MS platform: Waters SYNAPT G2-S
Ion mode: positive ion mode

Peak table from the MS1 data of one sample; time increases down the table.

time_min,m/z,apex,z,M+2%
5.15,325.057,5.4e2,-,-
5.15,309.083,4.6e2,-,-
5.15,166.959,2.5e2,-,-
5.15,122.028,2.5e2,-,-
5.15,156.891,2.3e2,-,-
5.23,245.895,9.3e2,-,-
5.23,131.951,5.7e2,-,-
5.23,150.915,2.5e2,-,-
5.28,233.078,1.3e3,-,-
5.28,236.939,1.3e3,-,-
5.28,344.150,1.3e3,-,-
5.28,218.928,1.3e3,-,-
5.28,208.944,1.3e3,-,-
5.28,409.181,1.2e3,-,-
5.28,286.143,1.1e3,-,-
5.28,167.918,1.1e3,-,-
5.28,130.967,9.9e2,-,-
5.28,329.132,5.8e2,-,-
5.28,111.969,3.0e2,-,-
5.28,262.858,2.3e2,-,-
5.34,383.132,1.7e3,-,-
5.34,191.144,9.9e2,-,-
5.34,117.935,9.8e2,-,-
5.34,209.928,7.5e2,-,-
5.34,191.942,7.4e2,-,-
5.34,274.145,6.8e2,-,-
5.34,149.024,6.8e2,-,-
5.34,318.227,5.7e2,-,-
5.34,179.918,5.2e2,-,-
5.34,184.886,4.6e2,-,-
5.34,287.918,4.2e2,-,-
5.34,220.934,2.3e2,-,-
5.42,217.158,1.5e3,-,-
5.42,214.918,8.1e2,-,-
5.42,286.921,5.9e2,-,-
5.42,237.934,5.5e2,-,-
5.42,221.157,5.1e2,-,-
5.42,192.922,4.4e2,-,-
5.42,307.864,4.2e2,-,-
5.42,116.975,3.7e2,-,-
5.42,193.133,3.6e2,-,-
5.48,331.208,6.5e2,-,-
5.48,192.949,6.0e2,-,-
5.48,209.117,3.5e2,-,-
5.48,103.957,2.4e2,-,-
5.48,567.299,2.1e2,-,-
5.56,229.122,2.0e3,-,-
5.56,393.148,1.7e3,-,-
5.56,316.212,1.2e3,-,-
5.56,261.131,4.2e2,-,-
5.56,220.113,3.8e2,-,-
5.61,133.065,1.8e3,-,-
5.61,433.196,1.2e3,-,-
5.61,137.097,1.0e3,-,-
5.69,346.258,8.1e2,-,-
5.75,407.131,1.2e3,-,-
5.75,317.148,3.1e2,-,-
5.81,486.232,1.5e3,-,-
5.81,273.095,3.9e2,-,-
5.89,436.196,1.9e3,-,-
5.89,409.182,1.6e3,-,-
5.89,149.060,1.1e3,-,-
5.89,239.089,7.5e2,-,-
5.95,423.162,1.9e3,-,-
5.95,236.168,1.2e3,-,-
5.95,383.130,9.4e2,-,-
5.95,414.269,7.1e2,-,-
5.95,341.121,6.7e2,-,-
5.95,181.072,6.5e2,-,-
5.95,207.111,6.0e2,-,-
6.03,245.117,1.8e3,-,-
6.03,219.138,1.6e3,-,-
6.03,467.189,1.4e3,-,-
6.03,453.175,1.0e3,-,-
6.09,427.157,2.2e3,-,-
6.09,330.171,1.8e3,-,-
6.09,401.178,1.6e3,-,-
6.09,413.215,1.4e3,-,-
6.09,309.167,1.3e3,-,-
6.17,107.086,2.3e3,-,-
6.17,128.063,2.1e3,-,-
6.17,149.133,1.8e3,-,-
6.17,121.065,1.5e3,-,-
6.17,165.070,1.3e3,-,-
6.17,143.086,1.3e3,-,-
6.17,159.081,1.0e3,-,-
6.17,173.097,1.0e3,-,-
6.17,175.076,9.3e2,-,-
6.17,183.117,9.2e2,-,-
6.23,433.181,1.5e3,-,-
6.23,379.211,1.3e3,-,-
6.23,215.143,6.4e2,-,-
6.29,221.154,2.2e3,-,-
6.29,427.193,1.5e3,-,-
6.29,251.180,1.4e3,-,-
6.37,245.154,2.2e3,-,-
6.37,137.060,2.1e3,-,-
6.37,129.069,1.7e3,-,-
6.37,161.060,1.7e3,-,-
6.37,193.122,1.6e3,-,-
6.37,535.249,1.5e3,-,-
6.37,281.137,1.3e3,-,-
6.37,352.212,1.3e3,-,-
6.37,197.132,9.7e2,-,-
6.43,263.163,1.9e3,-,-
6.43,118.066,1.7e3,-,-
6.43,122.028,1.2e3,-,-
6.43,217.123,9.1e2,-,-
6.51,175.112,2.3e3,-,-
6.51,393.224,1.9e3,-,-
6.51,181.086,1.8e3,-,-
6.51,305.173,1.7e3,-,-
6.51,463.191,1.7e3,-,-
6.51,135.081,1.6e3,-,-
6.51,273.184,1.4e3,-,-
6.51,479.187,1.3e3,-,-
6.51,211.148,1.2e3,-,-
6.51,451.158,1.2e3,-,-
6.51,177.128,1.0e3,-,-
6.51,189.127,9.2e2,-,-
6.51,213.127,7.8e2,-,-
6.57,239.164,2.2e3,-,-
6.57,277.217,2.1e3,-,-
6.57,135.117,2.0e3,-,-
6.57,261.147,1.6e3,-,-
6.57,249.147,1.5e3,-,-
6.57,109.102,1.5e3,-,-
6.57,281.227,1.3e3,-,-
6.57,353.196,1.3e3,-,-
6.65,297.221,1.8e3,-,-
6.65,382.258,1.4e3,-,-
6.65,163.113,1.2e3,-,-
6.65,339.177,9.6e2,-,-
6.71,279.157,2.0e3,-,-
6.71,428.279,1.4e3,-,-
6.77,373.274,2.2e3,-,-
6.77,401.214,1.4e3,-,-
6.77,539.280,1.1e3,-,-
6.85,203.143,1.6e3,-,-
6.85,323.145,1.4e3,-,-
6.85,319.191,1.1e3,-,-
6.85,469.205,6.6e2,-,-
6.91,320.222,2.1e3,-,-
6.91,161.133,2.0e3,-,-
6.91,299.200,2.0e3,-,-
6.91,321.168,2.0e3,-,-
6.91,175.148,1.9e3,-,-
6.91,141.071,1.8e3,-,-
6.91,207.175,1.8e3,-,-
6.91,553.260,1.7e3,-,-
6.91,395.240,1.2e3,-,-
6.91,309.168,1.1e3,-,-
6.91,328.153,1.1e3,-,-
6.91,179.144,1.0e3,-,-
6.91,391.209,9.0e2,-,-
6.91,487.239,8.2e2,-,-
6.91,229.158,7.2e2,-,-
6.99,455.223,1.7e3,-,-
6.99,365.194,1.3e3,-,-
6.99,377.229,1.0e3,-,-
6.99,347.184,8.1e2,-,-
6.99,265.142,7.1e2,-,-
6.99,414.269,6.9e2,-,-
6.99,337.199,6.4e2,-,-
7.05,523.249,2.1e3,-,-
7.05,213.164,2.0e3,-,-
7.05,185.133,1.9e3,-,-
7.05,171.118,1.5e3,-,-
7.05,143.086,7.7e2,-,-
7.13,589.296,1.4e3,-,-
7.13,166.085,9.9e2,-,-
7.13,519.254,4.3e2,-,-
7.19,190.933,5.7e2,-,-
7.25,289.179,1.1e3,-,-
7.25,245.154,1.0e3,-,-
7.25,371.205,9.5e2,-,-
7.25,308.208,8.1e2,-,-
7.25,531.257,6.5e2,-,-
7.25,153.067,5.2e2,-,-
7.25,471.257,5.0e2,-,-
7.33,231.138,4.6e2,-,-
7.33,239.090,3.6e2,-,-
7.39,495.256,1.0e3,-,-
7.39,335.185,9.8e2,-,-
7.39,513.210,6.7e2,-,-
7.39,182.058,3.9e2,-,-
7.39,201.956,3.5e2,-,-
7.46,204.182,4.7e2,-,-
7.52,143.981,4.3e2,-,-
7.52,319.188,2.5e2,-,-
7.60,537.303,1.5e3,-,-
7.60,301.075,8.0e2,-,-
7.60,371.161,6.0e2,-,-
7.60,382.166,4.0e2,-,-
7.60,218.159,3.2e2,-,-
7.60,140.963,2.7e2,-,-
7.60,137.966,2.6e2,-,-
7.66,317.173,5.4e2,-,-
7.66,287.099,4.8e2,-,-
7.66,401.213,3.4e2,-,-
